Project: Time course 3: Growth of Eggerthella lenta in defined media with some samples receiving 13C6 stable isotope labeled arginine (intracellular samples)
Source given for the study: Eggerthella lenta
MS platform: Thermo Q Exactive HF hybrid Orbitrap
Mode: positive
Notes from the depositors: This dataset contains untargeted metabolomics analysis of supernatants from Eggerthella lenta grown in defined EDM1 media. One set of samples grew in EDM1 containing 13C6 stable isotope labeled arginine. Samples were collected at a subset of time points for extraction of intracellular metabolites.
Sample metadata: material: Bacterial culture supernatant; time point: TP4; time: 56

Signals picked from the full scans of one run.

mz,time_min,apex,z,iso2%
140.9970,9.44,7.1e4,-,-
123.0554,9.44,4.8e4,-,-
175.7755,9.45,3.6e5,-,-
197.1006,9.45,3.6e5,-,-
114.1027,9.45,2.6e5,-,-
174.4704,9.45,2.4e5,-,-
131.1292,9.45,1.4e5,-,-
60.0559,9.45,1.4e5,-,-
106.0500,9.45,9.0e4,-,-
78.0422,9.46,6.4e4,-,-
112.0870,9.47,3.1e5,-,-
85.0761,9.47,2.6e5,-,-
447.2078,9.47,1.8e5,-,-
584.8583,9.47,6.1e4,-,-
540.3311,9.47,4.5e4,-,-
98.0713,9.48,7.6e4,-,-
197.1682,9.48,4.5e4,-,-
84.0808,9.50,2.8e5,-,-
295.0781,9.50,1.8e5,-,-
129.1136,9.50,7.8e4,-,-
196.1201,9.50,7.2e4,-,-
103.9556,9.50,6.8e4,-,-
95.0604,9.50,6.7e4,-,-
121.0648,9.50,5.1e4,-,-
214.0326,9.51,4.0e5,-,-
95.0492,9.51,3.3e5,-,-
305.1458,9.51,9.0e4,-,-
214.1200,9.51,8.9e4,-,-
169.0946,9.52,2.5e5,-,-
196.1799,9.52,1.8e5,-,-
134.0812,9.52,1.7e5,-,-
148.1101,9.52,1.6e5,-,-
159.0764,9.52,1.4e5,-,-
215.1054,9.52,1.2e5,-,-
106.0863,9.52,8.3e4,-,-
200.1916,9.52,7.5e4,-,-
127.0979,9.52,7.4e4,-,-
167.1541,9.52,6.6e4,-,-
73.0761,9.52,5.6e4,-,-
128.1183,9.52,5.3e4,-,-
139.0502,9.52,4.4e4,-,-
214.1054,9.53,5.3e5,-,-
129.1024,9.53,4.0e5,-,-
111.0917,9.53,1.3e5,-,-
157.0739,9.53,1.3e5,-,-
259.1480,9.53,9.8e4,-,-
140.9959,9.53,8.3e4,-,-
150.1128,9.53,5.7e4,-,-
172.1531,9.54,5.6e4,-,-
279.2032,9.55,1.4e5,-,-
213.2075,9.55,1.1e5,-,-
133.5318,9.57,1.3e5,-,-
155.0791,9.57,5.2e5,-,-
98.0602,9.57,4.1e5,-,-
138.1142,9.57,2.1e5,-,-
121.0875,9.57,2.0e5,-,-
417.0836,9.57,1.8e5,-,-
233.0223,9.57,1.8e5,-,-
319.1065,9.57,1.1e5,-,-
451.1968,9.57,7.1e4,-,-
371.3158,9.57,6.0e4,-,-
232.1137,9.57,5.3e4,-,-
120.1035,9.58,3.6e5,-,-
87.0918,9.58,2.6e5,-,-
88.0758,9.58,2.3e5,-,-
385.1463,9.58,2.2e5,-,-
483.1233,9.58,1.8e5,-,-
92.0370,9.58,1.6e5,-,-
132.6651,9.58,1.3e5,-,-
119.0856,9.58,7.7e4,-,-
68.0497,9.58,7.4e4,-,-
113.0711,9.59,5.8e5,-,-
60.0446,9.59,4.6e5,-,-
116.4230,9.59,1.2e5,-,-
115.7189,9.59,1.1e5,-,-
235.0222,9.59,1.0e5,-,-
214.1272,9.59,8.1e4,-,-
78.0422,9.59,6.0e4,-,-
133.5295,9.60,1.8e5,-,-
127.0867,9.60,5.0e4,-,-
115.0920,9.61,2.4e5,-,-
217.0980,9.61,7.8e4,-,-
196.1802,9.62,1.6e5,-,-
116.0459,9.62,1.5e5,-,-
321.1066,9.62,1.1e5,-,-
175.0758,9.62,4.5e4,-,-
214.1123,9.63,3.1e5,-,-
214.0637,9.63,1.5e5,-,-
195.1227,9.63,6.3e4,-,-
90.0551,9.64,5.3e5,-,-
214.0706,9.64,5.2e5,-,-
282.0578,9.64,1.8e5,-,-
175.1284,9.64,1.1e5,-,-
214.1193,9.64,9.2e4,-,-
197.1679,9.64,7.7e4,-,-
419.0842,9.64,7.5e4,-,-
191.1143,9.64,7.3e4,-,-
167.1542,9.64,4.7e4,-,-
175.1102,9.65,1.3e5,-,-
157.0741,9.65,4.2e4,-,-
